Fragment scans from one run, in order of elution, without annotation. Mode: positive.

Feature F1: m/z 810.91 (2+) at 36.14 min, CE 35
308.24	2
666.10	13
679.87	29
680.48	23
722.64	15
727.70	3
736.56	100
737.37	9
787.85	11
788.55	10
793.11	9
794.00	4
801.70	4
994.65	3
1065.48	9
1066.48	4
1164.49	18
1165.54	10
1166.61	2
1221.51	7
1222.61	4

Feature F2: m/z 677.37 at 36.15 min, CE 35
220.22	23
290.11	12
322.21	31
337.34	17
362.50	15
564.37	36
585.21	17
593.80	51
607.40	43
614.71	100
645.26	45
657.43	21
659.79	29

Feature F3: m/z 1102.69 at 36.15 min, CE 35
339.21	7
340.35	3
372.27	3
391.27	3
485.39	27
486.35	13
504.26	4
514.35	3
536.46	3
598.26	3
599.46	3
607.29	8
608.28	3
619.38	2
632.47	4
633.54	3
647.30	25
648.39	16
665.29	100
666.29	54
745.10	3
746.41	2
834.29	4
874.56	2
875.51	3
891.37	5
892.33	10
893.43	7
970.50	3
971.48	6
988.71	2
989.53	3
1043.46	11
1044.48	14
1083.66	18
1084.60	32

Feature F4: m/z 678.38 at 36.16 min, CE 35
204.03	5
238.11	5
260.53	21
268.20	25
323.57	10
340.49	17
349.27	9
436.16	12
537.40	100
628.67	4
643.17	9
650.29	8
661.25	17
669.80	20

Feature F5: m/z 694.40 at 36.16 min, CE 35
226.25	7
237.38	3
264.37	3
313.95	11
342.13	9
353.35	7
404.26	10
411.20	3
416.15	23
419.28	4
497.49	3
514.93	12
522.49	5
524.73	6
552.25	4
560.64	9
567.46	3
570.24	7
595.48	39
596.63	100
609.32	4
614.44	12
624.57	4
675.29	6
676.74	7
677.64	17
678.53	9

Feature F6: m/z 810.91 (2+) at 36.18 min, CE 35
308.27	3
439.10	2
456.21	2
538.33	3
665.82	12
666.54	11
671.07	3
680.08	81
680.94	11
682.21	2
722.68	21
723.60	2
727.32	2
728.05	6
736.38	100
737.01	84
780.44	2
788.10	30
788.90	4
793.23	11
794.04	6
801.78	6
994.44	6
995.57	3
1065.46	12
1066.56	6
1164.53	29
1165.56	18
1166.57	3
1221.55	13
1222.56	7

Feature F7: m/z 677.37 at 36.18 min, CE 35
389.58	74
437.67	47
564.35	43
566.63	51
607.31	47
620.54	24
627.58	26
659.33	100

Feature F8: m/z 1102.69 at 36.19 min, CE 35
339.22	8
340.22	3
357.30	3
372.34	4
392.32	3
485.27	22
486.27	20
487.29	4
504.23	7
514.25	2
607.30	11
608.30	6
632.38	4
633.39	4
647.41	31
648.43	29
665.34	100
666.38	81
745.36	4
746.41	3
834.29	3
835.41	3
875.34	3
876.40	3
891.42	4
892.45	14
893.40	5
970.53	4
971.55	6
988.32	3
989.54	4
1043.36	6
1044.43	21
1073.54	3
1083.50	11
1084.57	44

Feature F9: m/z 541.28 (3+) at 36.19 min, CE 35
491.56	10
498.12	3
509.86	10
525.80	8
680.25	4
736.87	100

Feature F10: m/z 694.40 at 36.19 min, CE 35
236.37	10
298.40	9
311.92	9
318.21	8
328.55	6
353.24	5
359.41	6
362.59	7
367.34	4
369.65	4
372.32	6
377.44	4
408.08	8
423.20	5
459.30	4
486.32	4
497.41	52
512.40	5
514.74	11
521.54	7
522.67	11
548.16	21
560.58	9
561.39	22
574.57	4
578.72	26
586.17	7
595.46	74
596.48	100
605.94	8
609.34	32
614.30	26
631.24	8
638.34	14
639.58	4
677.02	4

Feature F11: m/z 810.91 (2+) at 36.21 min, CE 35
308.27	3
439.12	2
665.91	9
666.62	4
680.06	54
680.96	6
722.34	8
723.13	5
727.96	7
736.56	100
737.42	14
788.13	19
793.20	6
794.01	4
801.79	3
994.48	4
1065.46	7
1066.45	4
1164.61	19
1165.59	12
1166.63	3
1221.63	8
1222.67	5

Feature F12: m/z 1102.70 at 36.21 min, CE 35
339.33	7
372.34	2
391.27	3
485.31	19
486.24	20
487.29	7
504.30	5
505.33	2
514.42	4
536.38	3
598.41	3
599.33	3
607.37	11
608.47	8
632.33	4
633.16	4
647.36	33
648.39	26
665.31	100
666.38	85
746.46	3
834.47	2
835.34	2
860.20	2
875.42	3
891.47	5
892.52	11
893.53	7
970.64	5
971.54	11
989.51	3
1043.56	13
1044.48	14
1074.36	2
1083.86	19
1084.77	39

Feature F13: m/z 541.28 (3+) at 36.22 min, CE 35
491.53	13
498.11	3
509.92	9
525.86	7
680.18	4
736.76	100

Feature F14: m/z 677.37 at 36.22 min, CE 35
344.95	19
406.57	30
546.51	100
612.53	62

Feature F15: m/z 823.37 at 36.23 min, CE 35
407.38	10
411.14	8
421.28	8
444.10	8
486.61	8
548.31	52
549.50	16
553.33	100
554.16	25
578.30	8
584.63	6
592.76	13
604.91	9
648.25	13
649.31	6
650.16	6
670.42	19
675.54	15
683.33	22
685.42	14
694.46	22
702.89	31
707.95	5
721.50	14
725.60	6
726.71	7
729.34	10
763.63	7
771.97	6
781.46	15
784.48	10
800.47	6
806.16	10
810.78	11
813.83	50
814.58	6

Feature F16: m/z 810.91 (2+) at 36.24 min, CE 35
308.31	4
421.28	3
439.28	4
456.27	3
538.35	2
665.85	13
666.54	11
679.90	48
680.52	35
722.63	18
723.37	3
727.30	3
728.03	9
736.35	100
737.02	78
780.57	3
787.91	17
788.56	15
793.14	10
794.11	8
801.66	6
994.51	6
1065.54	12
1066.53	6
1164.53	27
1165.54	17
1166.58	3
1221.64	11
1222.65	7
1358.58	3

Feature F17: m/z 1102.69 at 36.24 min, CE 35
339.23	9
340.14	4
391.35	4
485.37	25
486.34	25
487.24	4
504.23	5
505.43	3
514.30	4
536.47	3
598.28	4
599.40	2
607.30	7
608.34	8
632.52	3
637.35	2
647.28	32
648.40	26
665.30	100
666.36	87
731.28	3
745.06	2
746.46	2
859.06	3
860.13	3
891.60	10
892.43	10
893.43	8
970.33	7
971.45	5
1043.41	14
1044.42	25
1073.73	3
1074.65	3
1083.81	19
1084.61	36

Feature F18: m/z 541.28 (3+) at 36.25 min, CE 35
491.53	11
498.07	3
509.96	8
525.86	6
583.05	3
680.31	5
736.83	100

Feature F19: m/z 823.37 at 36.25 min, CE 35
290.33	4
316.13	4
366.29	10
368.28	6
377.65	5
416.29	4
473.31	4
479.83	9
544.29	4
545.27	5
548.65	8
553.50	100
554.14	20
567.70	5
583.37	9
631.24	7
635.37	6
650.62	5
665.94	9
669.07	22
683.12	6
691.92	12
692.56	17
726.24	15
728.13	14
739.46	16
747.02	5
756.47	6
778.28	12
783.48	9
801.23	7
804.60	4
805.50	12
810.90	29
813.61	18
814.31	19

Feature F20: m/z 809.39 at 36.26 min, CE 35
354.26	10
362.54	4
379.13	11
380.34	8
395.28	5
413.34	5
414.36	5
424.08	5
437.30	4
449.31	4
465.33	6
535.18	4
553.63	5
557.42	6
567.40	4
618.60	5
646.24	6
653.81	4
678.88	20
680.29	16
681.66	20
697.39	8
698.38	14
722.05	11
733.49	4
735.47	49
763.69	10
764.46	8
765.53	7
774.36	4
780.43	100
781.42	94
790.60	19
791.50	60
792.38	20
793.53	6

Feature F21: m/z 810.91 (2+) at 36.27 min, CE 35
308.12	4
439.23	3
665.78	9
666.40	3
680.08	52
681.02	4
722.40	8
723.12	8
727.67	4
736.60	100
737.55	10
788.16	16
788.99	3
793.61	6
801.76	5
994.39	5
995.43	3
1065.45	8
1066.61	5
1164.55	16
1165.63	9
1221.56	7
1222.55	5

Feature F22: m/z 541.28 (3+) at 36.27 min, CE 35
491.48	12
509.87	10
526.00	5
583.06	3
680.24	4
736.84	100

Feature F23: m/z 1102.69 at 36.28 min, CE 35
339.18	6
357.27	2
391.36	3
485.30	17
486.32	20
487.27	5
504.41	3
505.40	5
536.21	3
537.41	2
606.85	6
607.96	5
608.58	6
632.33	3
638.47	3
647.29	25
648.29	25
665.32	82
666.35	100
713.32	3
746.30	5
779.28	2
833.67	3
834.59	3
860.30	3
874.79	3
876.39	3
891.41	3
892.44	15
893.46	6
971.49	7
989.44	6
1044.31	27
1074.59	5
1083.88	6
1084.57	50

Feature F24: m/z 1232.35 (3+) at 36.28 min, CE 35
423.72	3
545.11	4
718.41	4
865.14	5
866.12	3
884.53	7
1047.56	3
1078.05	14
1080.77	4
1086.97	38
1092.89	10
1111.24	3
1118.07	3
1135.94	3
1168.03	9
1173.50	3
1193.76	9
1212.23	22
1307.98	3
1345.07	5
1366.63	80
1416.35	34
1418.42	4
1424.69	6
1431.49	3
1489.20	16
1489.90	100
1490.74	8
1492.52	3
1505.72	7
1542.57	4
1545.78	4
1581.46	11
1628.85	4
1629.94	24
1638.41	13

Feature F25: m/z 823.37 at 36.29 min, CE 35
388.25	8
398.37	5
421.44	4
468.18	3
548.60	9
553.42	100
554.26	10
562.07	3
578.41	6
622.28	3
666.73	8
669.19	6
677.44	3
682.28	9
684.39	5
690.59	8
691.93	3
692.93	5
703.07	7
705.51	9
724.61	4
728.78	3
734.74	3
739.83	9
741.06	15
742.19	4
749.31	3
776.95	15
780.77	11
786.42	6
805.13	4
805.74	4
810.32	4
811.02	9
813.76	11
814.51	3

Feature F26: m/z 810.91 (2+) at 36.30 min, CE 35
308.21	2
439.17	2
666.08	11
679.84	34
680.52	23
722.41	6
723.11	7
727.73	4
736.57	100
737.47	10
788.07	18
793.25	7
794.11	3
802.16	3
994.57	4
995.55	3
1065.42	9
1066.49	4
1164.54	17
1165.56	8
1221.56	7
1222.56	3

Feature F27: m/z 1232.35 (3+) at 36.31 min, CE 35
421.19	6
544.33	5
588.37	4
599.39	4
702.02	5
718.26	7
829.37	4
865.22	4
964.05	5
1076.99	10
1077.65	5
1086.74	12
1092.73	44
1093.36	4
1097.59	4
1211.94	23
1284.37	4
1307.99	6
1357.67	3
1366.11	39
1366.95	87
1368.35	4
1416.48	43
1431.19	5
1435.54	9
1489.59	100
1490.29	44
1492.09	5
1580.13	5
1581.19	9
1629.18	8
1629.89	8
1638.26	16
1639.00	19
1639.79	5
1689.09	5

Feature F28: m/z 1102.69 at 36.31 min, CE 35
339.24	7
357.27	5
372.37	5
391.31	7
485.30	23
486.34	19
487.39	3
504.35	6
514.30	3
536.31	3
599.40	3
607.31	11
608.18	5
619.36	3
632.26	3
633.37	3
637.28	3
647.27	31
648.40	23
665.32	100
666.26	56
746.25	3
834.48	4
874.71	3
875.97	2
891.66	8
892.44	13
893.37	3
970.46	6
971.54	6
989.71	4
1043.51	14
1044.47	17
1074.57	4
1083.72	24
1084.68	32

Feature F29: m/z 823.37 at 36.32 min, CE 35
376.31	23
421.46	13
464.47	19
472.38	11
478.64	14
516.39	10
524.97	42
529.36	12
538.43	22
553.59	100
554.29	18
562.83	21
565.25	8
600.47	25
651.58	11
669.00	47
670.45	28
683.43	29
703.18	9
723.92	14
727.03	27
734.02	14
734.87	30
739.93	46
740.83	16
743.39	11
746.96	25
777.39	20
780.95	24
786.07	13
791.25	20
791.89	32
805.25	60
810.63	9
811.57	8
813.71	50

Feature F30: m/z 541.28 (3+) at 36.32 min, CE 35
491.58	10
498.05	4
509.92	7
525.86	6
680.22	5
736.43	16
737.05	100

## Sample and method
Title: Comparison of leaf metabolites among spinach varieties 2
Accession: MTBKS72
